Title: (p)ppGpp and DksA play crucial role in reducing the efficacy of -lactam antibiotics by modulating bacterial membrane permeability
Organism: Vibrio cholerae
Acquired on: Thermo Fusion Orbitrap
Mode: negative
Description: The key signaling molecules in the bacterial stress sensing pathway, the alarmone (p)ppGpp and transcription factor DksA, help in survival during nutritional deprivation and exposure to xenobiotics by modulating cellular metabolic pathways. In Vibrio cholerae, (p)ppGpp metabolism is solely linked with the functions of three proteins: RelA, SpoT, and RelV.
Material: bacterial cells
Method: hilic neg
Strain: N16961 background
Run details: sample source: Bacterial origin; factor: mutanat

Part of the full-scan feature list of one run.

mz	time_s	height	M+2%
132.6068	335	1.4e4	-
161.0566	335	1.3e4	-
132.9998	335	1.2e4	-
190.9728	335	1.1e4	-
213.1245	335	9.9e3	-
378.7911	335	9.4e3	-
212.0331	335	9.3e3	-
376.7940	335	9.0e3	-
490.8127	335	8.2e3	-
466.7005	335	6.7e3	-
238.9577	335	6.3e3	-
959.0209	335	5.7e3	-
356.8095	335	5.6e3	-
230.9915	335	5.2e3	-
418.8099	335	5.0e3	-
244.9028	336	5.1e4	-
289.0179	336	4.8e4	-
268.9473	336	3.3e4	-
206.9468	336	2.9e4	-
318.8354	336	2.7e4	-
342.9477	336	2.4e4	-
228.9288	336	1.8e4	-
254.9316	336	1.7e4	-
344.1829	336	1.5e4	-
302.8615	336	1.4e4	-
380.9036	336	1.3e4	-
252.9734	336	1.3e4	-
394.7652	336	1.3e4	-
416.8805	336	8.9e3	-
130.0509	336	8.7e3	-
468.6979	336	8.4e3	-
468.8380	336	7.6e3	-
230.9825	336	7.5e3	-
326.9739	336	6.8e3	-
492.8105	336	6.6e3	-
170.9700	336	6.5e3	-
378.9244	336	6.2e3	-
528.7692	336	6.1e3	-
322.8303	336	5.6e3	-
99.0449	336	5.4e3	-
526.6567	336	5.1e3	-
514.9285	336	5.1e3	-
318.9759	338	5.8e4	-
417.0208	338	4.7e4	-
343.0205	338	2.6e4	-
132.9965	338	2.4e4	-
320.9731	338	2.1e4	-
246.9000	338	1.9e4	-
392.9087	338	1.6e4	-
454.9767	338	1.5e4	-
528.9095	338	1.2e4	-
342.8798	338	1.2e4	-
330.1673	338	1.1e4	-
208.9438	338	9.7e3	-
416.9530	338	9.1e3	-
303.0021	338	9.0e3	-
327.0464	338	8.7e3	-
396.7627	338	8.7e3	-
602.8422	338	8.4e3	-
248.9553	338	8.0e3	-
329.0049	338	7.7e3	-
133.0306	338	7.4e3	-
530.7664	338	7.1e3	-
366.9244	338	6.9e3	-
352.9087	338	6.4e3	-
364.9296	338	6.3e3	-
466.8410	338	6.2e3	-
564.8861	338	6.0e3	-
470.6953	338	5.9e3	-
394.9058	340	1.3e4	-
392.7681	340	1.1e4	-
277.0865	340	7.6e3	-
326.9060	340	6.9e3	-
344.8774	340	6.2e3	-
214.9600	340	6.1e3	-
416.8127	340	6.0e3	-
256.1556	340	5.6e3	-
213.1497	340	5.3e3	-
174.9924	342	1.1e4	-
159.9922	342	6.3e3	-
145.0141	344	4.2e4	-
201.0255	344	4.0e4	16
234.9759	344	3.8e4	-
197.8079	344	2.9e4	-
192.9586	344	1.5e4	-
156.0302	344	1.0e4	-
191.0673	344	8.3e3	-
312.7338	344	7.6e3	-
336.7781	344	7.5e3	-
141.0919	344	6.7e3	-
159.9652	344	6.4e3	-
185.0819	344	5.9e3	-
220.9960	344	5.2e3	-
92.9278	345	4.3e4	-
223.0015	345	4.2e4	-
115.0399	345	3.8e4	-
134.9432	345	2.4e4	-
195.8108	345	2.1e4	-
258.9783	345	9.2e3	-
207.0275	345	8.6e3	-
173.0818	345	8.4e3	-
238.8011	345	8.1e3	-
296.9189	345	6.6e3	-
159.1025	345	6.0e3	-
415.2202	345	5.1e3	-
261.0552	347	5.1e4	-
116.9723	347	3.4e4	-
98.9667	347	2.7e4	-
296.9342	347	2.3e4	-
236.9714	347	1.5e4	-
215.9368	347	1.5e4	-
316.0805	347	1.2e4	-
314.7311	347	1.1e4	-
298.9315	347	1.0e4	-
175.0724	347	1.0e4	-
254.9680	347	9.9e3	-
322.7442	347	9.6e3	-
204.0336	347	8.7e3	-
338.9294	347	7.7e3	-
134.9255	347	7.3e3	-
137.9178	347	6.9e3	-
224.1657	347	6.7e3	-
338.7754	347	6.4e3	-
344.7913	347	6.3e3	-
238.9941	347	5.7e3	-
155.0713	347	5.4e3	-
264.8429	347	5.4e3	-
135.9207	349	1.8e4	-
118.9694	349	1.3e4	-
275.0541	349	1.1e4	-
310.9943	349	9.9e3	-
119.9468	349	9.7e3	-
227.0328	349	9.3e3	-
314.9803	349	8.2e3	-
352.9452	349	7.5e3	-
240.7983	349	6.9e3	-
316.7282	349	6.8e3	-
335.0389	349	6.5e3	-
384.8671	349	6.4e3	-
202.0263	349	6.1e3	-
112.9991	349	5.8e3	-
431.2149	349	5.3e3	-
280.8876	349	5.3e3	-
328.9008	349	5.0e3	-
784.1504	351	4.4e4	-
360.1780	351	9.9e3	-
368.8359	351	8.2e3	-
387.1888	351	7.5e3	-
96.9219	351	6.8e3	-
328.8175	351	5.7e3	-
248.8115	351	5.5e3	-
272.8562	351	5.5e3	-
176.8433	351	5.0e3	-
203.0561	352	3.3e4	-
113.0606	352	5.6e3	-
259.9318	354	3.2e4	-
241.9606	354	3.2e4	-
378.0978	354	2.8e4	-
188.0564	354	2.4e4	-
103.0399	354	2.0e4	-
301.1519	354	7.0e3	-
739.0301	356	5.7e4	-
500.0905	356	5.0e4	-
591.9763	356	4.6e4	-
701.0737	356	3.5e4	-
302.0495	356	3.4e4	-
403.5558	356	3.3e4	-
221.9756	356	3.0e4	-
576.0022	356	2.9e4	-
183.9707	356	2.7e4	-
244.0140	356	2.2e4	-
146.5168	356	2.1e4	-
373.1730	356	2.0e4	-
145.5770	356	2.0e4	-
346.1622	356	1.8e4	-
337.0631	356	1.8e4	-
156.0301	356	1.6e4	-
425.5692	356	1.6e4	-
205.0830	356	1.5e4	-
437.0023	356	1.2e4	-
136.8624	356	1.2e4	-
112.0402	356	1.0e4	-
239.0674	356	9.6e3	-
474.2212	356	8.9e3	-
123.0280	356	8.4e3	-
383.5482	356	7.2e3	-
456.1013	356	7.0e3	-
72.9929	358	5.5e4	-
168.0278	358	5.4e4	-
264.0727	358	5.0e4	-
316.1516	358	3.8e4	-
791.0840	358	3.8e4	-
716.0516	358	3.6e4	-
766.1090	358	3.4e4	-
228.0490	358	3.3e4	-
373.1002	358	2.8e4	-
243.0625	358	2.8e4	-
134.8660	358	2.8e4	-
245.9713	358	2.6e4	-
355.9794	358	2.6e4	-
261.9869	358	2.3e4	-
218.0671	358	2.0e4	-
230.0074	358	1.9e4	-
503.0326	358	1.8e4	-
304.9919	358	1.7e4	-
332.1466	358	1.7e4	-
359.1574	358	1.4e4	-
645.0339	358	1.4e4	-
200.0564	358	1.4e4	-
131.0712	358	1.3e4	-
132.6082	358	1.3e4	-
195.0510	358	1.3e4	-
302.1360	358	1.2e4	-
189.0404	358	1.2e4	-
133.4221	358	1.1e4	-
185.9999	358	1.1e4	-
386.0336	358	7.8e3	-
125.8990	358	7.6e3	-
181.0870	358	7.4e3	-
216.0991	358	6.9e3	-
215.0099	358	5.9e3	-
247.0461	358	5.9e3	-
156.0665	359	5.1e4	-
374.0629	359	4.5e4	-
352.9970	359	4.3e4	-
133.0295	359	3.8e4	-
134.8646	359	3.8e4	-
269.0669	359	3.7e4	-
123.9020	359	3.7e4	-
181.9859	359	3.5e4	-
234.0620	359	3.5e4	-
146.0640	359	3.3e4	-
132.9958	359	3.2e4	-
539.0094	359	3.0e4	-
354.9941	359	2.2e4	-
136.8630	359	2.2e4	-
541.0249	359	1.8e4	-
132.6066	359	1.8e4	-
317.0394	359	1.6e4	-
338.0261	359	1.5e4	-
94.0660	359	1.4e4	-
145.0141	359	1.3e4	-
132.9236	359	9.6e3	-
274.0934	359	9.1e3	-
351.9977	359	8.9e3	-
342.0961	359	7.2e3	-
356.0156	361	5.1e4	-
248.0777	361	3.5e4	-
132.9946	361	3.1e4	-
331.9480	361	2.7e4	-
319.9252	361	2.1e4	-
717.2954	361	1.8e4	-
186.0175	361	1.6e4	-
304.9141	361	1.5e4	-
318.1309	361	1.4e4	-
125.9001	361	1.4e4	-
230.0671	361	1.3e4	-
391.9560	361	1.2e4	-
415.1837	361	1.1e4	-
628.0564	361	1.0e4	-
125.0243	361	7.0e3	-
133.0500	361	6.4e3	-
160.0614	363	4.7e4	-
344.0403	363	3.2e4	-
603.0041	363	1.6e4	-
246.0621	363	1.6e4	-
294.0832	363	1.2e4	-
260.0890	365	4.6e4	-
165.0192	365	4.3e4	-
288.1203	365	3.5e4	-
455.0975	365	3.0e4	-
406.5430	365	2.3e4	-
599.0306	365	1.8e4	-
231.0987	365	1.8e4	-
360.1414	365	1.6e4	-
278.0883	365	1.4e4	-
451.9770	365	1.2e4	-
203.0673	365	1.1e4	-
374.1571	365	1.1e4	-
272.0543	365	1.0e4	-
689.0877	365	9.4e3	-
206.0670	365	8.8e3	-
118.9984	365	8.5e3	-
186.0408	365	8.0e3	-
445.1945	365	7.2e3	-
146.1199	365	6.3e3	-
146.0669	366	6.0e4	-
304.1152	366	6.0e4	-
806.3431	366	5.2e4	-
217.0831	366	5.2e4	-
726.2133	366	4.4e4	-
146.0232	366	3.9e4	-
475.1307	366	3.9e4	-
146.0293	366	3.5e4	-
274.1047	366	3.5e4	-
620.0540	366	2.6e4	-
266.0050	366	2.3e4	-
360.0704	366	2.1e4	-
192.9907	366	2.1e4	-
447.1024	366	2.1e4	-
485.0585	366	2.0e4	-
463.0973	366	1.9e4	-
398.0168	366	1.9e4	-
215.0674	366	1.8e4	-
417.0918	366	1.7e4	-
179.0197	366	1.5e4	-
185.0568	366	1.5e4	-
405.0917	366	1.5e4	-
271.0340	366	1.5e4	-
398.0472	366	1.5e4	-
495.1015	366	1.4e4	-
215.1038	366	1.2e4	-
326.9797	368	5.1e4	-
513.1228	368	5.0e4	-
403.0761	368	4.6e4	-
88.9879	368	4.0e4	-
387.1146	368	3.8e4	-
618.0857	368	3.5e4	-
383.0154	368	2.7e4	-
444.0323	368	2.7e4	-
196.9762	368	2.4e4	-
268.9741	368	1.9e4	-
354.0614	368	1.8e4	-
98.9557	368	1.5e4	-
242.9912	368	1.4e4	-
394.0659	368	1.4e4	-
499.1073	368	1.3e4	-
765.1008	368	1.3e4	-
735.3061	368	1.3e4	-
398.0536	368	1.1e4	-
330.0611	368	1.1e4	-
493.1086	368	9.3e3	-
385.0308	368	8.6e3	-
487.0262	368	6.6e3	-
138.0560	368	5.5e3	-
614.6417	370	4.7e4	-
266.9584	370	3.6e4	-
493.0269	370	2.4e4	-
728.2294	370	2.2e4	-
287.0175	370	2.1e4	-
367.1492	370	2.0e4	-
356.9906	370	2.0e4	-
338.0667	370	1.4e4	-
110.9851	370	1.4e4	-
258.9863	370	1.4e4	-
516.0541	370	1.1e4	-
497.0917	370	1.1e4	-
215.0327	370	1.1e4	-
248.9573	370	1.1e4	-
169.8770	370	1.0e4	-
560.1455	370	9.4e3	-
135.8947	370	6.2e3	-
366.0711	370	5.6e3	-
343.0202	372	5.4e4	-
482.1022	372	5.3e4	-
442.0525	372	4.9e4	-
268.9161	372	3.0e4	-
603.6610	372	2.8e4	-
472.0629	372	2.7e4	-
375.1160	372	2.4e4	-
483.0425	372	2.3e4	-
436.9661	372	1.5e4	-
270.9319	372	1.5e4	-
304.9238	372	1.5e4	-
438.9817	372	1.3e4	-
166.9751	372	1.3e4	-
496.9874	372	1.3e4	-
442.5541	372	1.3e4	-
334.1259	372	1.2e4	-
378.9605	372	1.1e4	-
461.0816	372	1.0e4	-
553.0480	372	1.0e4	-
495.0426	372	9.4e3	-
308.9784	373	5.4e4	-
243.0988	373	5.3e4	-
347.0398	373	4.7e4	-
211.0014	373	4.4e4	-
530.0685	373	4.1e4	-
310.9941	373	2.6e4	-
291.0836	373	2.5e4	-
328.9373	373	1.9e4	-
330.6046	373	1.9e4	-
638.0311	373	1.8e4	-
421.0392	373	1.8e4	-
302.9447	373	1.8e4	-
543.6048	373	1.7e4	-
306.9393	373	1.5e4	-
543.0637	373	1.2e4	-
329.0306	373	1.2e4	-
468.9921	373	1.2e4	-
372.6160	373	1.1e4	-
261.0019	373	1.1e4	-
261.0730	373	1.1e4	-
417.0208	373	1.1e4	-
311.0152	373	1.0e4	-
153.9910	373	9.0e3	-
229.0830	373	8.9e3	-
306.0499	373	8.8e3	-
190.9884	373	7.2e3	-
312.9735	373	6.6e3	-
